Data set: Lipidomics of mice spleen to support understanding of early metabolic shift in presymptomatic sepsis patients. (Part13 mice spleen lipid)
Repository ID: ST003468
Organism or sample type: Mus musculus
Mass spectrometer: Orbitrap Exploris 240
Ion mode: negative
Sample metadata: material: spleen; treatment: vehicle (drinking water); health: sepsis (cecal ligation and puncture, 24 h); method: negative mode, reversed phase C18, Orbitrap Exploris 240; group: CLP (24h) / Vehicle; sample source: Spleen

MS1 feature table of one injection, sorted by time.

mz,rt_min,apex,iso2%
417.071,6.32,1.5e5,-
771.147,6.33,6.6e5,69
639.127,6.33,5.5e5,-
806.042,6.33,3.7e5,-
807.043,6.33,3.4e5,-
841.070,6.33,3.2e5,-
833.120,6.33,1.8e5,-
757.173,6.34,4.3e5,-
894.547,6.34,3.8e5,-
849.119,6.34,3.5e5,-
768.188,6.34,2.9e5,-
956.516,6.34,2.3e5,-
857.130,6.34,2.3e5,-
942.022,6.35,3.8e5,-
878.078,6.35,2.6e5,-
937.124,6.35,2.5e5,-
856.053,6.35,1.4e5,-
944.021,6.36,7.4e5,42
853.134,6.36,4.3e5,97
803.100,6.36,3.2e5,-
804.102,6.36,3.1e5,-
812.545,6.36,2.8e5,-
843.541,6.36,2.7e5,-
1028.048,6.36,2.7e5,-
235.926,6.36,2.4e5,-
929.132,6.36,2.2e5,-
1039.078,6.36,1.4e5,-
933.125,6.38,1.2e6,62
952.051,6.38,1.1e6,101
943.023,6.38,3.8e5,-
880.153,6.38,3.7e5,68
931.146,6.38,3.4e5,-
1029.050,6.38,2.8e5,78
808.512,6.38,2.2e5,-
1020.019,6.38,1.8e5,89
963.078,6.39,4.5e5,45
1009.128,6.39,4.2e5,75
1007.148,6.39,2.6e5,-
877.128,6.39,1.9e5,-
1019.020,6.39,1.5e5,-
